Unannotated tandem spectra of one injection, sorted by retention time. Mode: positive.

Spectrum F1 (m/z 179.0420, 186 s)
136.0503[1.00]; 146.0364[0.64]; 162.0649[0.62]; 135.0449[0.59]; 137.1225[0.58]; 107.0508[0.55]; 161.0027[0.54]; 161.0532[0.53]; 97.8662[0.38]; 157.9719[0.36]; 119.0537[0.25]; 87.9422[0.08]; 103.9584[0.08]

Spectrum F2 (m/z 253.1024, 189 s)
169.1245[1.00]; 213.0507[0.98]; 173.0600[0.96]; 249.0425[0.94]; 191.0411[0.92]; 233.0744[0.92]; 209.1101[0.89]; 251.1574[0.87]; 251.0911[0.81]; 135.0842[0.75]; 212.1077[0.75]; 191.1429[0.74]; 119.0841[0.68]; 219.1380[0.66]; 156.9133[0.62]; 179.9253[0.60]; 207.1178[0.60]; 215.0625[0.60]

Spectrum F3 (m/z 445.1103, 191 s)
395.2370[1.00]; 339.1201[0.92]; 191.0356[0.87]; 224.9469[0.85]; 245.1917[0.85]; 313.0616[0.85]; 198.9632[0.73]; 153.0537[0.70]; 159.0769[0.68]; 257.0862[0.68]; 355.0422[0.67]; 429.1211[0.67]; 443.2304[0.67]; 131.0056[0.65]; 251.1038[0.65]; 311.1316[0.65]; 209.1216[0.63]; 301.1011[0.63]

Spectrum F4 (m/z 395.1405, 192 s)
392.8893[1.00]; 342.1317[0.85]; 183.0323[0.83]; 162.0624[0.78]; 265.1540[0.78]; 317.1593[0.77]; 393.2015[0.77]; 332.0408[0.74]; 248.9609[0.71]; 267.1538[0.71]; 268.1696[0.69]; 262.9971[0.68]; 337.1039[0.63]; 207.1407[0.60]; 352.1795[0.60]; 393.1497[0.58]; 150.0771[0.51]; 127.0434[0.49]

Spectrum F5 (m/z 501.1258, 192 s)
499.1590[1.00]; 405.2202[0.83]; 131.0489[0.82]; 325.7649[0.71]; 188.0658[0.68]; 382.2726[0.68]; 409.1877[0.62]; 287.1471[0.59]; 441.1214[0.58]; 463.2737[0.58]; 199.0980[0.57]; 494.5276[0.55]; 499.1940[0.55]; 141.0132[0.54]; 225.1081[0.53]; 254.1211[0.51]; 163.9679[0.47]; 217.1013[0.46]

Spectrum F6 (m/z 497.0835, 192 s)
281.1642[1.00]; 322.0795[0.85]; 186.9241[0.79]; 358.1085[0.74]; 477.2542[0.72]; 107.0529[0.71]; 307.1534[0.69]; 318.1854[0.68]; 178.0988[0.67]; 211.0744[0.67]; 339.1201[0.67]; 109.0344[0.64]; 324.1005[0.64]; 169.0520[0.62]; 435.2313[0.62]; 133.0612[0.61]; 435.1732[0.58]; 370.8541[0.57]

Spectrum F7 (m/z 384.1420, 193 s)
373.2139[1.00]; 167.8124[0.38]; 254.1496[0.38]; 339.1128[0.38]; 365.0862[0.38]; 232.1275[0.36]; 357.2391[0.35]; 163.1561[0.35]; 382.2335[0.35]; 223.1745[0.33]; 285.7898[0.33]; 299.0811[0.33]; 352.1944[0.33]; 132.0394[0.32]; 326.0271[0.32]; 225.1021[0.31]; 136.9245[0.31]; 221.1428[0.31]

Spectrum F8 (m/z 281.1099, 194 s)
221.0807[1.00]; 133.0704[0.95]; 279.1278[0.93]; 268.0980[0.86]; 107.0524[0.84]; 269.8343[0.83]; 104.9224[0.81]; 133.0911[0.78]; 219.0457[0.74]; 208.0727[0.72]; 279.1611[0.72]; 219.9313[0.69]; 161.0482[0.67]; 265.1347[0.67]; 135.1167[0.66]; 279.1046[0.66]; 144.0948[0.59]; 119.0907[0.48]

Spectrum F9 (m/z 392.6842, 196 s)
384.2348[1.00]; 332.9551[0.50]; 385.2547[0.49]; 78.9301[0.47]; 177.1122[0.45]; 351.1941[0.45]; 359.2540[0.44]; 350.0911[0.42]; 210.1126[0.41]; 359.0852[0.41]; 144.0779[0.40]; 199.1260[0.39]; 266.1626[0.38]; 285.1710[0.37]; 299.0258[0.36]; 150.0283[0.35]; 279.1575[0.34]; 287.1773[0.34]

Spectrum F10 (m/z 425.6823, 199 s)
417.2417[1.00]; 417.7437[0.66]; 351.2095[0.38]; 95.0890[0.35]; 418.2434[0.35]; 135.0843[0.34]; 356.2171[0.34]; 187.0413[0.33]; 365.1246[0.33]; 414.7825[0.33]; 137.0644[0.32]; 209.0851[0.32]; 384.2403[0.32]; 423.2359[0.32]; 266.3026[0.30]; 415.2606[0.30]; 369.2199[0.29]; 185.0192[0.28]

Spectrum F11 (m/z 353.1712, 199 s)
351.1785[1.00]; 351.2084[0.92]; 127.1489[0.61]; 166.1257[0.54]; 288.8528[0.53]; 134.9780[0.52]; 333.1665[0.49]; 193.1650[0.46]; 267.0858[0.45]; 277.1168[0.45]; 244.1585[0.43]; 163.1130[0.42]; 294.0983[0.42]; 218.1730[0.41]; 292.9664[0.40]; 209.1160[0.39]; 238.0069[0.34]; 286.9889[0.30]

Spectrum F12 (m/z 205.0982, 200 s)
178.1228[1.00]; 179.1255[0.49]; 149.1329[0.44]; 124.0047[0.43]; 186.7991[0.41]; 129.9805[0.37]; 179.0536[0.21]; 179.2294[0.18]

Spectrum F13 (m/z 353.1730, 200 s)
351.2087[1.00]; 351.2859[1.00]; 293.1844[0.65]; 351.1748[0.63]; 250.7824[0.53]; 260.0783[0.53]; 237.0499[0.52]; 278.1646[0.52]; 282.0780[0.52]; 178.9471[0.47]; 293.0583[0.44]; 311.1599[0.44]; 317.2587[0.44]; 236.0889[0.43]; 167.1069[0.42]; 147.0817[0.41]; 173.0863[0.41]; 335.2251[0.41]

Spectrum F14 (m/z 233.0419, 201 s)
162.9961[1.00]; 142.1237[0.88]; 216.8757[0.83]; 128.0097[0.59]; 231.0846[0.59]; 128.9864[0.58]

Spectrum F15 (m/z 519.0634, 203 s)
465.3138[1.00]; 450.1660[0.94]; 503.3064[0.91]; 481.3103[0.89]; 449.1490[0.83]; 339.2008[0.76]; 236.9151[0.71]; 361.2334[0.71]; 439.9645[0.71]; 181.0616[0.70]; 207.0606[0.70]; 103.0616[0.68]; 205.1436[0.68]; 309.1061[0.67]; 285.0838[0.65]; 291.2046[0.63]; 155.0667[0.62]; 349.1277[0.60]

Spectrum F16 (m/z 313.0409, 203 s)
189.1234[1.00]; 109.0323[0.96]; 233.0441[0.93]; 221.0393[0.87]; 133.0750[0.85]; 244.1086[0.84]; 149.0623[0.82]; 248.1359[0.82]; 151.0392[0.80]; 261.1158[0.80]; 299.1500[0.78]; 131.0512[0.76]; 279.1544[0.76]; 91.0596[0.75]; 234.9954[0.75]; 311.1915[0.75]; 182.1020[0.73]; 190.1346[0.73]

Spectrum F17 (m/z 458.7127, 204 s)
221.1428[1.00]; 210.1174[0.89]; 457.1451[0.79]; 189.0632[0.74]; 441.3011[0.68]; 102.0720[0.67]; 408.2381[0.64]; 450.2782[0.64]; 375.2202[0.63]; 367.2376[0.62]; 305.1582[0.61]; 133.0893[0.59]; 398.1687[0.57]; 423.1727[0.57]; 268.9392[0.56]; 276.1534[0.56]; 450.2460[0.55]; 217.0544[0.53]

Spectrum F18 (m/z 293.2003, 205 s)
160.1346[1.00]; 273.2196[0.51]; 161.1432[0.42]; 111.0571[0.26]; 212.1193[0.24]; 257.2010[0.24]; 217.1248[0.22]; 283.0813[0.22]; 160.0270[0.21]; 161.0481[0.20]; 158.9514[0.19]; 291.1603[0.19]; 244.8802[0.18]; 259.1547[0.18]; 201.0119[0.17]; 221.1161[0.17]; 263.1197[0.16]; 276.0707[0.15]

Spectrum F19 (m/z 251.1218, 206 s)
232.0760[1.00]; 170.0782[0.51]; 185.8591[0.43]; 232.1396[0.42]; 247.2276[0.39]; 151.1150[0.34]; 144.9631[0.32]; 206.0881[0.29]; 249.1399[0.29]; 189.0468[0.28]; 234.9313[0.27]; 203.0711[0.24]

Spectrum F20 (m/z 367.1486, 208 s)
365.1954[1.00]; 132.0944[0.57]; 275.1196[0.49]; 349.1948[0.48]; 251.1233[0.46]; 252.1393[0.45]; 315.1498[0.45]; 330.2196[0.45]; 365.1440[0.45]; 260.8620[0.44]; 307.1920[0.43]; 254.9785[0.41]; 287.1069[0.41]; 347.1488[0.41]; 309.1639[0.40]; 291.3372[0.38]; 183.0997[0.37]; 339.2853[0.36]

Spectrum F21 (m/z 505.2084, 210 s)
494.2976[1.00]; 318.2163[0.98]; 314.2177[0.97]; 298.6855[0.94]; 199.1317[0.88]; 210.1214[0.86]; 499.2342[0.84]; 188.1041[0.81]; 271.2646[0.81]; 499.9859[0.80]; 495.3069[0.78]; 222.1383[0.77]; 305.1375[0.77]; 133.0911[0.73]; 254.1494[0.73]; 276.1640[0.73]; 386.2281[0.73]; 175.0975[0.72]

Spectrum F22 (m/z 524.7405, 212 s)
181.0516[1.00]; 245.1326[0.65]; 152.1074[0.60]; 153.0562[0.59]; 523.2371[0.57]; 320.6811[0.55]; 481.6595[0.53]; 254.1488[0.50]; 483.2681[0.50]; 142.0217[0.48]; 343.1026[0.47]; 250.1272[0.46]; 314.9235[0.45]; 501.7539[0.45]; 325.1833[0.42]; 522.2316[0.41]; 134.0985[0.41]; 249.0646[0.40]

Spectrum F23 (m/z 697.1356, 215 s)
695.2227[1.00]; 548.0781[0.83]; 128.8665[0.68]; 514.3439[0.65]; 695.2661[0.62]; 356.1602[0.58]; 451.0020[0.56]; 451.8222[0.56]; 340.0880[0.55]; 626.0988[0.55]; 335.0790[0.51]; 409.1270[0.51]; 484.1518[0.51]; 211.0309[0.50]; 397.2161[0.50]; 539.0774[0.50]; 599.4893[0.50]; 635.1639[0.50]

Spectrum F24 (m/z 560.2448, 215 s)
557.8284[1.00]; 243.1538[0.99]; 133.0910[0.79]; 255.9514[0.62]; 516.3180[0.59]; 308.1655[0.53]; 320.1822[0.50]; 460.4583[0.46]; 221.1367[0.44]; 476.2372[0.44]; 353.2223[0.43]; 543.2762[0.42]; 177.1125[0.41]; 303.1521[0.41]; 497.1328[0.41]; 549.8185[0.41]; 331.1963[0.41]; 393.1889[0.41]

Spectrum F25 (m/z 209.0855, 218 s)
184.8781[1.00]; 158.9864[0.98]; 165.0244[0.83]; 153.0880[0.79]; 99.0469[0.77]; 189.0958[0.74]; 150.9363[0.72]; 207.1061[0.70]; 125.9890[0.64]; 167.0629[0.62]; 205.0180[0.62]

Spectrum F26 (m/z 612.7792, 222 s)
441.1494[1.00]; 133.1001[0.89]; 149.8260[0.84]; 192.0682[0.84]; 152.0875[0.83]; 525.2093[0.83]; 208.1154[0.80]; 113.0623[0.77]; 226.0941[0.75]; 463.2231[0.73]; 193.0845[0.72]; 283.1882[0.72]; 466.8426[0.72]; 110.8558[0.70]; 194.0729[0.70]; 295.1088[0.70]; 194.9304[0.69]; 225.1078[0.69]

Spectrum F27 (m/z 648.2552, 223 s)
646.3688[1.00]; 645.8558[0.94]; 117.1011[0.82]; 265.1700[0.82]; 645.8903[0.80]; 567.8052[0.70]; 646.2631[0.70]; 243.1082[0.68]; 287.1839[0.67]; 639.7358[0.67]; 124.0799[0.64]; 301.0940[0.63]; 332.2037[0.63]; 293.1669[0.62]; 485.2951[0.62]; 626.8707[0.62]; 337.0927[0.59]; 265.1440[0.57]

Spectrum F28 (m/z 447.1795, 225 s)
177.1120[1.00]; 322.1935[0.63]; 221.1367[0.61]; 276.1499[0.58]; 439.9181[0.45]; 175.1025[0.43]; 409.1470[0.42]; 294.8456[0.41]; 300.8385[0.38]; 386.2159[0.38]; 133.0861[0.36]; 165.0551[0.36]; 210.1183[0.35]; 255.1433[0.35]; 269.1805[0.34]; 114.0973[0.32]; 227.1217[0.32]; 231.0734[0.32]

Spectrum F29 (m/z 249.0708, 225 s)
191.1098[1.00]; 214.0859[1.00]; 107.0564[0.92]; 201.0485[0.92]; 211.0425[0.86]; 143.0194[0.84]; 157.1003[0.82]; 193.1455[0.75]; 185.9812[0.69]; 217.1189[0.67]; 76.1008[0.57]; 208.9288[0.57]; 247.1368[0.53]; 186.9839[0.49]; 158.8661[0.45]; 98.9777[0.41]; 195.7873[0.39]; 246.2054[0.39]

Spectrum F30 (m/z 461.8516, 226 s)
177.1131[1.00]; 155.0979[0.78]; 133.0856[0.52]; 459.9248[0.52]; 339.1896[0.50]; 433.2697[0.49]; 102.0700[0.48]; 109.1050[0.48]; 375.2164[0.48]; 435.0776[0.47]; 149.1012[0.44]; 173.0704[0.44]; 246.0681[0.43]; 197.1289[0.42]; 279.8163[0.42]; 336.1290[0.42]; 188.1026[0.41]; 199.1204[0.41]

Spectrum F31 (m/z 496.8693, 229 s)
243.1517[1.00]; 276.1533[0.87]; 492.2773[0.67]; 495.2517[0.67]; 465.8458[0.63]; 489.6626[0.61]; 279.8431[0.60]; 199.1290[0.57]; 476.9496[0.56]; 482.7560[0.56]; 324.1683[0.53]; 493.2733[0.52]; 287.1705[0.50]; 102.0671[0.49]; 491.2766[0.49]; 265.8088[0.48]; 276.9972[0.48]; 491.9444[0.47]

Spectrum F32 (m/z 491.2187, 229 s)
177.1139[1.00]; 265.1636[0.90]; 243.1498[0.88]; 199.1264[0.86]; 221.1386[0.80]; 219.1320[0.66]; 489.2795[0.54]; 155.1021[0.44]; 133.0896[0.40]; 222.1485[0.33]; 279.8195[0.33]; 491.2182[0.32]; 287.1787[0.31]; 309.1653[0.31]; 443.1170[0.31]; 166.0921[0.30]; 469.2796[0.30]; 188.1039[0.29]

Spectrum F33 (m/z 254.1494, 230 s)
209.1209[1.00]; 195.1011[0.72]; 210.1270[0.64]; 217.0865[0.62]; 211.0702[0.56]; 169.0675[0.53]; 139.1079[0.49]; 211.1494[0.46]; 219.2174[0.46]; 158.1770[0.45]; 194.1035[0.45]; 167.0681[0.43]; 196.1187[0.43]; 208.1069[0.42]; 224.1475[0.42]; 142.1662[0.37]; 181.0855[0.31]; 221.1456[0.31]

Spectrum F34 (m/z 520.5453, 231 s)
513.9645[1.00]; 518.9720[0.99]; 506.2968[0.91]; 309.2247[0.70]; 331.1888[0.59]; 254.1432[0.56]; 298.1660[0.56]; 381.2340[0.55]; 125.0927[0.53]; 232.1339[0.51]; 278.3068[0.51]; 320.1784[0.51]; 317.7191[0.49]; 242.0946[0.48]; 293.1736[0.47]; 138.0326[0.45]; 199.1567[0.45]; 210.1096[0.45]

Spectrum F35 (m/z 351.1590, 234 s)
208.0466[1.00]; 124.9971[0.98]; 349.2066[0.97]; 348.1873[0.81]; 250.8167[0.76]; 137.1038[0.71]; 349.1311[0.66]; 311.1805[0.64]; 291.0923[0.62]; 151.8104[0.60]; 199.0557[0.59]; 241.0833[0.53]; 247.8724[0.53]; 208.1327[0.50]; 271.1234[0.50]; 182.9971[0.48]; 194.9444[0.45]; 309.0114[0.43]

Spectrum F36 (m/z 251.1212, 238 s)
122.9388[1.00]; 203.0767[0.88]; 128.9999[0.82]; 141.1266[0.77]; 147.9613[0.77]; 221.0392[0.77]; 219.7540[0.75]; 235.1264[0.72]; 233.9501[0.70]; 233.1594[0.65]; 249.1509[0.63]; 211.9859[0.47]; 224.1595[0.42]; 208.0668[0.33]

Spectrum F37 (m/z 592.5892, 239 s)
265.1653[1.00]; 199.1259[0.84]; 221.1387[0.84]; 309.1955[0.69]; 397.2413[0.66]; 133.0886[0.64]; 367.8976[0.53]; 193.0486[0.50]; 540.7236[0.50]; 174.0772[0.48]; 232.1335[0.47]; 134.0915[0.44]; 320.1751[0.43]; 323.8711[0.43]; 243.1507[0.42]; 285.0870[0.42]; 499.9544[0.42]; 243.0773[0.41]

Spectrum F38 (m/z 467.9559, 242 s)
465.2635[1.00]; 309.1428[0.93]; 370.1300[0.87]; 373.6798[0.81]; 177.1178[0.79]; 277.0999[0.77]; 318.3368[0.77]; 374.2032[0.77]; 156.1017[0.73]; 221.1396[0.73]; 424.1187[0.73]; 465.2994[0.73]; 349.9459[0.71]; 276.1494[0.70]; 342.3267[0.69]; 391.2027[0.69]; 465.6784[0.69]; 262.1328[0.66]

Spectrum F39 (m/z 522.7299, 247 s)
243.1526[1.00]; 221.1335[0.71]; 266.1657[0.68]; 133.0879[0.59]; 309.1888[0.53]; 498.4935[0.52]; 279.8361[0.45]; 102.0699[0.42]; 155.1062[0.42]; 212.1481[0.42]; 86.9411[0.41]; 327.9484[0.40]; 381.2225[0.39]; 461.2058[0.37]; 517.3045[0.37]; 274.1694[0.37]; 177.1159[0.36]; 146.0905[0.35]

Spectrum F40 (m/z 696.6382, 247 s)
594.6995[1.00]; 551.3090[0.98]; 287.1739[0.97]; 611.2153[0.91]; 445.1719[0.86]; 279.1607[0.80]; 298.1180[0.77]; 221.1367[0.76]; 415.2639[0.74]; 677.7264[0.74]; 693.2367[0.73]; 441.2590[0.71]; 593.2930[0.71]; 678.0684[0.71]; 428.2637[0.70]; 233.1563[0.65]; 692.6866[0.65]; 266.1528[0.64]

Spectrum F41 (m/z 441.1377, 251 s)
439.2800[1.00]; 401.1883[0.84]; 219.9901[0.77]; 439.2301[0.75]; 295.0373[0.73]; 406.1059[0.73]; 199.1007[0.71]; 414.2956[0.66]; 190.1373[0.60]; 223.1834[0.60]; 245.1418[0.58]; 278.0913[0.58]; 279.1077[0.58]; 110.1175[0.56]; 125.1017[0.56]; 379.1468[0.56]; 379.1740[0.56]; 380.9818[0.56]

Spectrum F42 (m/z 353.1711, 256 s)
351.2120[1.00]; 351.2823[0.64]; 178.0750[0.48]; 137.0643[0.46]; 321.1553[0.46]; 351.1235[0.42]; 296.1562[0.41]; 251.1732[0.39]; 242.1074[0.37]; 289.7733[0.37]; 98.0396[0.34]; 109.0365[0.32]; 351.1571[0.32]; 313.2061[0.31]; 223.0765[0.30]; 293.0753[0.13]; 260.7141[0.06]

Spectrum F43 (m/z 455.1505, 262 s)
447.1014[1.00]; 240.0186[0.85]; 169.0934[0.82]; 102.0720[0.80]; 168.1141[0.79]; 160.0698[0.74]; 254.1432[0.73]; 121.1056[0.71]; 331.1239[0.71]; 157.0878[0.70]; 205.1093[0.68]; 192.0987[0.67]; 383.0237[0.67]; 235.0929[0.64]; 416.1365[0.62]; 136.9967[0.61]; 192.2477[0.61]; 265.1734[0.59]

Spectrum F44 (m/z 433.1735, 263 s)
415.2284[1.00]; 245.1387[0.77]; 416.2245[0.46]; 143.1098[0.36]; 398.2053[0.35]; 407.6714[0.34]; 356.2091[0.32]; 171.1074[0.31]; 397.2250[0.29]; 293.1364[0.28]; 167.0733[0.26]; 227.1258[0.26]; 232.1517[0.26]; 289.1434[0.26]; 309.1535[0.25]; 333.1440[0.25]; 355.3796[0.25]; 228.1456[0.24]

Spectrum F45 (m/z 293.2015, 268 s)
160.1356[1.00]; 142.1236[0.42]; 161.1415[0.35]; 221.1545[0.29]; 264.1276[0.29]; 206.9545[0.26]; 98.9915[0.26]; 205.9937[0.24]; 195.1723[0.24]; 111.1032[0.23]; 258.9368[0.21]; 235.1356[0.19]; 147.0574[0.18]; 230.9858[0.18]; 211.9888[0.15]; 160.0748[0.12]; 165.0909[0.11]; 118.9907[0.07]

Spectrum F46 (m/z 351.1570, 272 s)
349.2002[1.00]; 308.1901[0.40]; 255.0260[0.38]; 123.0558[0.38]; 331.1313[0.38]; 143.0861[0.37]; 201.9214[0.35]; 245.8434[0.35]; 279.0746[0.35]; 298.9400[0.34]; 149.1328[0.33]; 349.1738[0.33]; 329.1787[0.32]; 147.0792[0.32]; 215.1413[0.30]; 225.1051[0.29]; 240.0002[0.28]; 207.0577[0.27]

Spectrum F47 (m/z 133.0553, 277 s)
104.0497[1.00]; 131.0579[0.84]; 118.0527[0.49]

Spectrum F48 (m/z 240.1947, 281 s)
199.1176[1.00]; 152.0607[0.87]; 195.1446[0.87]; 200.0931[0.87]; 121.0290[0.83]; 217.1277[0.78]; 183.1534[0.75]; 133.0933[0.67]; 113.1196[0.50]

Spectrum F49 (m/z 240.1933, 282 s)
132.9694[1.00]; 210.9037[0.88]; 178.0616[0.85]; 187.9948[0.83]

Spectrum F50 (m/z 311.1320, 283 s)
249.1178[1.00]; 123.0448[0.91]; 291.1602[0.83]; 195.1418[0.81]; 128.9886[0.66]; 251.1289[0.62]; 267.0464[0.58]; 309.1420[0.58]; 249.0707[0.55]; 250.0673[0.47]; 251.0406[0.47]; 307.8372[0.43]

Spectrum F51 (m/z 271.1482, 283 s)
199.1204[1.00]; 205.0666[1.00]; 213.0797[1.00]; 254.0100[1.00]; 238.0864[0.98]; 265.1248[0.82]; 183.0726[0.79]; 116.1063[0.75]; 157.0978[0.64]; 184.1134[0.62]; 113.9698[0.48]; 261.1703[0.20]

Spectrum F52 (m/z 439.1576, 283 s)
436.2682[1.00]; 436.2240[0.89]; 436.1907[0.85]; 299.0397[0.68]; 325.1652[0.66]; 325.9695[0.65]; 310.1985[0.63]; 356.2279[0.63]; 337.2025[0.62]; 403.2876[0.62]; 437.2409[0.58]; 90.9476[0.57]; 237.1753[0.57]; 423.2504[0.57]; 299.2049[0.55]; 348.9416[0.54]; 245.1106[0.52]; 268.1141[0.52]

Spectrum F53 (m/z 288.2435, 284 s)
286.2923[1.00]; 271.1914[0.81]; 273.2213[0.38]; 286.1598[0.34]; 243.0835[0.33]; 140.1148[0.32]; 262.1811[0.32]; 107.9854[0.30]; 191.1483[0.30]; 194.8389[0.29]; 220.1052[0.29]; 106.0955[0.28]; 107.0981[0.27]; 151.0073[0.27]; 192.0159[0.26]; 241.2348[0.26]; 252.1105[0.26]; 220.9651[0.24]

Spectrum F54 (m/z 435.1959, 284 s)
433.2171[1.00]; 308.1270[0.73]; 343.0708[0.69]; 161.1163[0.60]; 411.1461[0.60]; 79.0680[0.58]; 301.2909[0.56]; 389.2843[0.56]; 219.1291[0.55]; 415.2235[0.52]; 417.2087[0.51]; 368.1418[0.49]; 433.1371[0.47]; 363.7488[0.44]; 322.3544[0.43]; 342.6581[0.43]; 375.2124[0.43]; 352.1830[0.42]

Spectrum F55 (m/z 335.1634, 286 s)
109.1049[1.00]; 87.0543[0.94]; 218.9022[0.92]; 249.1113[0.92]; 330.1900[0.92]; 305.0814[0.77]; 319.1857[0.77]; 319.2142[0.77]; 322.1755[0.71]; 255.0638[0.65]; 333.1436[0.58]; 333.1843[0.58]; 316.7798[0.56]; 333.2199[0.56]; 273.0139[0.48]; 331.8192[0.46]

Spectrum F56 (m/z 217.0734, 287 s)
106.0647[1.00]; 185.1109[0.96]; 202.1672[0.85]; 112.9946[0.80]; 135.0054[0.78]; 105.0561[0.71]; 100.9992[0.67]; 215.0535[0.66]; 107.0898[0.62]; 174.9866[0.40]

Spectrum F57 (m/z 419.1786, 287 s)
376.0607[1.00]; 127.1464[0.96]; 245.1385[0.93]; 403.1793[0.93]; 360.9776[0.85]; 334.2779[0.82]; 227.1306[0.78]; 346.1848[0.76]; 399.2266[0.76]; 107.0919[0.74]; 117.0752[0.74]; 419.1822[0.69]; 417.1435[0.65]; 401.2477[0.63]; 191.0712[0.59]; 335.2209[0.59]; 227.2026[0.57]; 313.2021[0.57]

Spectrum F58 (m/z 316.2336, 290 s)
280.2556[1.00]; 279.1939[0.76]; 227.0647[0.75]; 92.0839[0.73]; 272.6951[0.71]; 166.9677[0.68]; 254.9907[0.66]; 273.7575[0.58]; 269.1576[0.53]; 275.1223[0.53]; 279.1407[0.51]; 314.2172[0.34]; 301.7676[0.31]; 246.1240[0.25]

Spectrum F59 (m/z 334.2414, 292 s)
316.2849[1.00]; 277.1461[0.24]; 192.9844[0.22]; 315.7032[0.22]; 223.0310[0.20]; 280.2649[0.20]; 137.1337[0.18]; 137.0638[0.18]; 219.1814[0.18]; 107.0875[0.18]; 131.0894[0.18]; 283.0033[0.17]; 208.0574[0.16]; 277.1785[0.16]; 242.0569[0.16]; 319.1778[0.15]; 273.1481[0.13]; 298.2855[0.13]

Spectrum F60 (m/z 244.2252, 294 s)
112.0383[1.00]; 169.0723[0.84]; 182.9079[0.75]; 196.0347[0.72]; 117.0686[0.63]; 171.1096[0.60]; 172.0949[0.60]; 129.0742[0.58]; 133.1113[0.55]; 242.1810[0.51]; 205.1259[0.45]; 187.0324[0.43]; 211.1287[0.42]; 156.1461[0.31]; 184.2209[0.25]; 151.8224[0.21]

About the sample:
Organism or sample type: Homo sapiens
Acquired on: maXis
Clinical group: healthy
Method: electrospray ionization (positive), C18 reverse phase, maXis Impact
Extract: ethanol-water (1:1)
Material: skin swab
Project: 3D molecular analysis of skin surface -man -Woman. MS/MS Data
